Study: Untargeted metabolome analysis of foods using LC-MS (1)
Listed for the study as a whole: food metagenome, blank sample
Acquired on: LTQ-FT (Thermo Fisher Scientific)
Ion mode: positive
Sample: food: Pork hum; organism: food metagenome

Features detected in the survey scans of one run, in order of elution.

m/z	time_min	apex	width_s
788.381	43.75	9.9e4	20
1008.503	43.84	2.2e5	20
1052.565	43.84	1.6e5	30
971.517	43.84	1.5e5	15
866.479	43.84	8.1e4	25
779.941	43.93	9.5e4	20
677.018	43.93	6.9e4	114
876.466	44.01	2.1e5	20
751.764	44.01	1.0e5	40
1207.570	44.10	2.1e5	19
852.413	44.10	1.2e5	30
856.402	44.10	1.1e5	20
561.193	44.10	8.3e4	114
747.089	44.10	8.2e4	158
518.827	44.10	5.6e4	35
684.168	44.18	2.3e5	14
932.496	44.18	2.2e5	25
615.786	44.18	5.7e4	40
562.069	44.18	5.3e4	19
517.343	44.18	4.0e4	75
696.438	44.26	2.0e5	19
839.161	44.26	6.6e4	65
920.502	44.34	1.7e5	25
938.520	44.34	1.3e5	25
853.752	44.34	1.2e5	30
844.475	44.34	9.6e4	20
1278.625	44.42	1.8e5	15
785.094	44.42	9.9e4	20
784.421	44.42	8.9e4	25
1110.016	44.42	4.4e4	35
540.332	44.50	1.4e5	25
1062.627	44.50	8.9e4	25
894.183	44.59	1.9e5	21
568.298	44.59	1.8e5	20
893.427	44.59	1.1e5	35
1191.245	44.67	2.0e5	15
928.295	44.67	1.9e5	15
1191.586	44.67	1.4e5	30
529.807	44.67	1.1e5	20
754.780	44.67	1.1e5	30
